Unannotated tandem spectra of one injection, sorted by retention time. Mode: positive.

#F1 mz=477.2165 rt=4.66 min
(417.1591, 100),
(335.1765, 51),
(361.0967, 38),
(279.1142, 27),
(271.2054, 18),
(305.0333, 15),
(223.0513, 13),
(215.1430, 9),
(477.2173, 7),
(213.1631, 3),
(243.1752, 3),
(159.0802, 2),
(193.0391, 2)

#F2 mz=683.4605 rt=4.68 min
(623.3170, 100),
(683.4613, 27),
(622.3145, 21),
(567.2540, 11),
(511.1931, 9),
(510.1868, 6),
(621.3091, 5),
(566.2502, 4)

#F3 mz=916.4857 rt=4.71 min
(621.3090, 100),
(638.3346, 48),
(916.4853, 10),
(565.2457, 9),
(509.1839, 5)

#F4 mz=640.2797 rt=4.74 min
(623.3159, 100),
(567.2541, 27),
(511.1916, 23),
(510.1887, 17),
(622.3134, 15),
(566.2516, 10),
(455.1294, 6),
(454.1268, 6),
(336.1804, 5),
(337.1836, 4),
(509.1858, 4),
(280.1186, 4),
(223.0518, 3),
(335.1772, 3),
(279.1147, 3),
(272.2091, 3),
(224.0552, 2),
(281.1215, 2),
(271.2060, 2)

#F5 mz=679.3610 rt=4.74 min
(679.3615, 100),
(59.0634, 26),
(621.3088, 14),
(677.1969, 4),
(509.1859, 3),
(565.2459, 2),
(453.1218, 1),
(335.1786, 1)

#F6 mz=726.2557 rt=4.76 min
(644.2927, 100),
(685.2329, 46),
(643.2978, 8),
(621.3111, 4),
(625.3258, 3),
(669.1964, 2)

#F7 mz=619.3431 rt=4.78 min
(619.3016, 100),
(619.4283, 51),
(619.4513, 25),
(619.5328, 13),
(619.4995, 11),
(619.3723, 4)

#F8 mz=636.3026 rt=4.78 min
(621.3145, 100),
(619.2939, 45),
(509.1879, 29),
(619.3309, 26),
(453.1236, 17),
(565.2803, 11),
(433.1660, 10),
(565.2273, 8),
(509.1689, 8),
(565.2457, 3),
(453.1505, 2)

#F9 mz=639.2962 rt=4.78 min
(622.3130, 100),
(566.2497, 32),
(510.1873, 23),
(509.1838, 18),
(621.3099, 15),
(565.2478, 13),
(336.1805, 10),
(454.1253, 9),
(335.1770, 9),
(280.1176, 9),
(453.1216, 8),
(279.1140, 7),
(272.2087, 6),
(223.0511, 5),
(271.2052, 5),
(623.9489, 5),
(224.0545, 3),
(623.7527, 3),
(620.3303, 3),
(624.3238, 3),
(215.1426, 3),
(623.3556, 2),
(397.0601, 2),
(398.0637, 2),
(216.1454, 2)

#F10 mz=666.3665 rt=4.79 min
(621.3088, 100),
(666.3663, 81),
(509.1838, 12),
(565.2471, 10),
(453.1200, 3),
(335.1772, 3),
(433.1514, 3)

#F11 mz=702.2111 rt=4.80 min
(702.2138, 100),
(644.2928, 76),
(371.1001, 39),
(355.0699, 35),
(643.2899, 33),
(429.0872, 28),
(445.1190, 25),
(341.0179, 16),
(667.1782, 11),
(281.0489, 9),
(223.0625, 8),
(266.9991, 6),
(297.0781, 5),
(315.0941, 2),
(519.1376, 2),
(685.1973, 2),
(207.0314, 2)

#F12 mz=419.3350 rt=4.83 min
(149.0232, 100),
(275.1640, 34),
(71.0875, 26),
(127.1480, 23),
(85.1021, 18),
(293.1757, 17),
(57.0726, 10),
(167.0339, 5)

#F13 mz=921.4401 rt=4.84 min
(643.2914, 100),
(921.4434, 80),
(301.1413, 17)

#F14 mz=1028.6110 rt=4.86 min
(621.3096, 100),
(638.3364, 41),
(1028.6140, 22),
(565.2451, 6),
(509.1855, 4),
(391.2849, 3)

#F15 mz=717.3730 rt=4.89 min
(717.3804, 100),
(97.0775, 18),
(184.0731, 12),
(602.5257, 7),
(700.5012, 3),
(699.5359, 3),
(281.2685, 2),
(283.2909, 2),
(576.5157, 2),
(280.2726, 2),
(327.1375, 2),
(339.2928, 2),
(384.2514, 2),
(682.5310, 2),
(282.2734, 2),
(340.2899, 1),
(361.3157, 1),
(657.5035, 1),
(601.4819, 1),
(383.2463, 1),
(644.2950, 1),
(530.3173, 1),
(530.3563, 1),
(602.5001, 1),
(714.9903, 1),
(700.3987, 1),
(656.9987, 1),
(559.3303, 1)

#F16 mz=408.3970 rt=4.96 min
(149.0225, 100),
(391.2820, 85),
(408.3937, 18),
(167.0333, 13),
(279.1575, 12),
(261.1511, 4),
(71.0865, 4),
(391.3647, 3),
(113.1316, 3)

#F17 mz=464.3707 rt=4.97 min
(464.3770, 100),
(423.3817, 45),
(74.0980, 34),
(149.0248, 7),
(419.3195, 7),
(441.3817, 4),
(419.2974, 4),
(405.3795, 3),
(447.3660, 2),
(447.3988, 2),
(441.4094, 2),
(431.0918, 2),
(165.0417, 2),
(171.1403, 2),
(447.1257, 2),
(423.3168, 2),
(127.1446, 2),
(447.0913, 1),
(447.2854, 1)

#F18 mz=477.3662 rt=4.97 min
(59.0631, 100),
(445.3626, 16),
(335.1748, 14),
(372.9453, 14),
(417.1634, 11),
(399.3732, 6),
(361.0941, 5),
(460.2621, 4),
(460.2795, 4),
(427.3665, 4),
(416.9385, 4),
(389.3240, 4),
(279.1265, 3)

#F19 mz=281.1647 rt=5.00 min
(151.0271, 100),
(150.0261, 78),
(149.0221, 58),
(281.1635, 20),
(207.0928, 17),
(206.0876, 7),
(205.0852, 4),
(123.0307, 4),
(121.0298, 3),
(122.0325, 3)

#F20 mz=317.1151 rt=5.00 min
(317.1138, 100),
(256.9617, 13),
(282.2601, 7),
(128.9540, 3),
(197.0117, 2),
(98.9737, 1),
(86.0956, 1),
(300.2637, 1)

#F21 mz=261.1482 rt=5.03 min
(98.9765, 100),
(99.9807, 45),
(226.1501, 38),
(159.0371, 32),
(220.0524, 27),
(139.9989, 26),
(220.0849, 21),
(159.9975, 18),
(158.9970, 17),
(160.0413, 14),
(244.1586, 11),
(244.1983, 11),
(201.0188, 10),
(201.0488, 10),
(200.0514, 10),
(141.0009, 4),
(141.0126, 4)

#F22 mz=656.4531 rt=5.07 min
(639.4222, 100),
(656.4553, 82),
(119.0846, 24),
(505.3460, 8),
(639.2950, 8),
(591.3680, 6),
(639.5192, 5),
(371.2828, 5),
(621.4337, 5),
(467.3666, 5),
(309.0446, 5),
(639.3711, 3),
(519.3328, 3),
(596.2450, 3),
(639.3289, 2)

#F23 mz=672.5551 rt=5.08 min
(672.5549, 100),
(655.4518, 21),
(432.3121, 16),
(521.3716, 8),
(520.3675, 5),
(387.3050, 4),
(414.3006, 4),
(386.3008, 4),
(353.2486, 2),
(325.2570, 2),
(502.3571, 2),
(385.2911, 2),
(240.2402, 1),
(394.2940, 1),
(119.0833, 1),
(655.5327, 1),
(307.2372, 1),
(654.4532, 1),
(335.2320, 1),
(503.3756, 1),
(637.4526, 1),
(519.3697, 1),
(547.0230, 1),
(396.2837, 1),
(654.4284, 1),
(119.0929, 1),
(239.2385, 1),
(371.2531, 1)

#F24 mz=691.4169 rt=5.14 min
(413.2656, 100),
(691.4090, 59),
(301.1412, 27),
(548.4695, 3),
(576.5088, 3)

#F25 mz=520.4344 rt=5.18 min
(520.4285, 100),
(88.1134, 47),
(503.3096, 11),
(155.1171, 10),
(502.3598, 10),
(503.3783, 4),
(503.2824, 3),
(102.1298, 2),
(172.1441, 2),
(89.0584, 1),
(113.0745, 1)

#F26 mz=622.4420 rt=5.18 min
(605.4202, 100),
(605.3174, 49),
(510.1852, 47),
(566.2486, 36),
(119.0851, 25),
(509.1855, 15),
(493.1890, 13),
(454.1339, 10),
(336.1782, 10),
(485.3315, 9),
(549.2543, 7),
(223.0523, 7),
(437.1255, 6),
(454.1105, 5),
(335.1900, 5),
(279.1151, 5),
(471.3457, 5),
(527.2344, 5),
(335.2578, 5),
(280.1104, 4),
(485.3429, 4),
(469.3380, 4),
(604.3394, 4),
(434.1594, 4),
(453.1176, 3),
(433.1454, 3),
(224.0523, 3),
(415.1789, 3)

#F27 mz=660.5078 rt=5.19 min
(660.5009, 100),
(184.0724, 76),
(643.4357, 23),
(519.4382, 6),
(119.0845, 4),
(625.4286, 3),
(270.3119, 3),
(509.3488, 2),
(457.3414, 2),
(125.0011, 2)

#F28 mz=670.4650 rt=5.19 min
(653.4597, 100),
(670.4722, 64),
(519.3722, 45),
(385.2935, 28),
(119.0845, 14),
(501.3467, 14),
(373.3527, 5),
(635.5235, 5),
(610.3272, 4),
(239.2354, 4),
(239.2524, 4),
(135.0799, 3),
(105.0740, 2),
(390.2476, 2),
(371.3223, 2)

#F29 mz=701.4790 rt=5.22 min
(184.0722, 100),
(643.3047, 31),
(280.2661, 22),
(59.0621, 19),
(283.2775, 11),
(282.2787, 11),
(642.4651, 8),
(281.2775, 6),
(603.5475, 6),
(683.5641, 4),
(642.4887, 4),
(616.4229, 4),
(643.2732, 4),
(518.4810, 4),
(684.4703, 3),
(660.2681, 3),
(660.3027, 3),
(306.2768, 3)

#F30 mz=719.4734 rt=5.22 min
(702.4484, 100),
(219.1726, 95),
(184.0718, 78),
(604.5364, 65),
(441.2924, 32),
(646.3871, 30),
(185.0732, 21),
(701.5576, 17),
(616.4034, 13),
(301.1482, 12),
(186.0759, 10),
(661.4988, 10),
(578.5244, 9),
(702.5022, 9),
(339.2943, 9),
(340.3038, 8),
(496.2940, 6),
(604.5067, 6),
(621.4705, 5),
(702.5582, 5),
(702.5286, 4),
(301.1348, 4),
(717.1899, 4),
(496.2719, 3),
(497.2926, 3),
(88.1175, 3),
(617.1712, 3),
(313.2720, 2)

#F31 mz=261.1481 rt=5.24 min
(98.9747, 100),
(141.0087, 42),
(159.9957, 38),
(200.0114, 33),
(99.9787, 29),
(160.0362, 21),
(140.0042, 16),
(159.0292, 13),
(159.0406, 13),
(158.0063, 13),
(233.1860, 5),
(158.9961, 4),
(88.1155, 3)

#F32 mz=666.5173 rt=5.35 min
(608.4634, 100),
(621.3400, 38),
(666.5142, 21),
(590.4547, 5),
(184.0716, 4)

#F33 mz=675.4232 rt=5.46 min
(675.4222, 100),
(184.0731, 10),
(657.5298, 1),
(673.2689, 1),
(657.5530, 1)

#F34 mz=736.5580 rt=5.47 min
(678.5030, 100),
(595.4694, 38),
(184.0723, 15),
(309.2461, 2),
(719.5382, 2)

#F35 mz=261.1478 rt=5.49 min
(98.9747, 100),
(140.0010, 58),
(160.0052, 34),
(160.0311, 20),
(141.0037, 16),
(158.9927, 5),
(159.0052, 5)

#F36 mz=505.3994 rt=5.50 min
(505.3960, 100),
(59.0626, 41)

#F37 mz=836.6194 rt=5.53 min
(836.6167, 100),
(651.5309, 75),
(778.5361, 7),
(650.5270, 4),
(649.5176, 2)

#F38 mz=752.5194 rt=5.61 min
(752.5262, 100),
(623.5010, 56),
(184.0742, 5),
(572.5467, 5),
(735.4520, 5),
(735.5050, 5),
(590.5489, 4),
(262.2521, 4),
(693.4499, 3),
(569.4407, 3),
(313.2674, 2),
(693.4238, 2),
(735.4749, 2),
(407.2317, 2),
(332.2976, 2),
(569.4685, 1),
(572.5237, 1),
(669.4683, 1),
(668.4279, 1)

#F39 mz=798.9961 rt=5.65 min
(613.5179, 100),
(391.2822, 46),
(614.5162, 28),
(327.2971, 17),
(780.6677, 13),
(149.0225, 9),
(618.5578, 9),
(618.6101, 9),
(184.0726, 9),
(780.6045, 8),
(615.5095, 6),
(780.5550, 6),
(780.6367, 6),
(741.5465, 5),
(739.4495, 5),
(613.5616, 4),
(507.3594, 3),
(113.1350, 3),
(279.1584, 3),
(601.4991, 2),
(219.1787, 2),
(460.2492, 2)

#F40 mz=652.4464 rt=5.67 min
(652.4461, 100),
(102.1288, 19),
(635.3481, 11),
(551.3262, 10),
(635.3702, 9),
(439.2035, 6),
(301.1409, 4),
(617.5022, 4),
(635.4071, 2),
(374.3384, 2),
(599.5095, 1),
(495.2690, 1),
(133.0894, 1),
(117.0719, 1),
(101.1079, 1),
(635.4788, 1),
(533.4860, 1),
(495.2281, 1),
(473.3512, 1),
(341.3036, 1),
(184.0783, 1)

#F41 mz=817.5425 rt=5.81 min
(817.5459, 100),
(219.1733, 47),
(799.6481, 38),
(184.0718, 26),
(759.5676, 21),
(628.5344, 17),
(730.5364, 17),
(744.4545, 14),
(637.5969, 10),
(688.3924, 10),
(800.5372, 9),
(179.1064, 8),
(619.5880, 7),
(655.6024, 6),
(632.3363, 6),
(526.2933, 5),
(470.2261, 4),
(601.5646, 4),
(737.6201, 4),
(582.3503, 3),
(576.2651, 3),
(772.5314, 3),
(235.1684, 2),
(618.5876, 2),
(632.5629, 2),
(262.2511, 2),
(815.0305, 2),
(754.5814, 2)

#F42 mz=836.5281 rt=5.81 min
(651.5329, 100),
(836.5396, 65),
(695.5029, 18),
(341.3046, 2)

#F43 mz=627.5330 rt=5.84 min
(627.5327, 100),
(341.3048, 23),
(497.4134, 22),
(609.4668, 10),
(420.3826, 3),
(203.1792, 2),
(395.3162, 2),
(625.5405, 2),
(269.2257, 1),
(149.0745, 1),
(267.2674, 1),
(119.0855, 1),
(133.1008, 1),
(378.3725, 1),
(95.0855, 1),
(71.0865, 1),
(403.3574, 1)

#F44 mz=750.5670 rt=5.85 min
(750.5600, 100),
(578.5187, 16),
(692.5193, 12),
(184.0726, 11),
(443.2565, 3),
(609.4805, 2),
(577.5100, 2),
(609.5047, 1),
(732.5537, 1),
(553.5128, 1),
(748.1381, 1),
(359.2612, 1)

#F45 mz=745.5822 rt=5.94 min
(745.5773, 100),
(602.5216, 82),
(184.0727, 16),
(728.5322, 12),
(601.5172, 8),
(308.2922, 2)

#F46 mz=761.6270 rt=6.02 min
(703.5751, 100),
(184.0735, 64),
(576.5071, 26),
(620.5318, 16),
(185.0768, 7),
(604.5386, 5),
(575.5040, 3)

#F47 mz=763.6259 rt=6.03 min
(578.5214, 100),
(577.5181, 14),
(622.4901, 12)

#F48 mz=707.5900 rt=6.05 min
(184.0731, 100),
(185.0759, 46),
(578.5220, 10),
(705.2870, 9),
(125.0000, 6),
(86.0977, 3),
(186.0787, 2)

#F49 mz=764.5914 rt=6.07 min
(623.5008, 100),
(337.2732, 17),
(706.5375, 14),
(579.5254, 8),
(184.0725, 3),
(330.2786, 2),
(762.0790, 2),
(203.1780, 2)

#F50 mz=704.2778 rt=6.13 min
(184.0735, 100),
(185.0760, 15),
(686.5650, 3),
(125.0000, 2)

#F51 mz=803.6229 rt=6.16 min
(803.6150, 100),
(413.2646, 23),
(618.5519, 16),
(184.0732, 9),
(745.5554, 9),
(604.5312, 8),
(220.1803, 2),
(219.1756, 2),
(617.5432, 2),
(786.5090, 2),
(623.6310, 1),
(688.6298, 1),
(744.4709, 1),
(683.5649, 1),
(682.5745, 1),
(604.5709, 1),
(700.5739, 1),
(744.4394, 1),
(620.4690, 1),
(641.6252, 1),
(603.5388, 1),
(706.5563, 1),
(700.5990, 1),
(662.6095, 1),
(605.6190, 1),
(603.5739, 1)

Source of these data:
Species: Mus musculus
Material: sciatic nerve
Treatment: high-fat diet, diet reversed to control
Time: 24 weeks of age
Strain: C57BL/6
Data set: Metabolomics Workbench ST000676 - GNPS - Effect of high fat diet and streptozotocin treatment on neuropathy
Keywords: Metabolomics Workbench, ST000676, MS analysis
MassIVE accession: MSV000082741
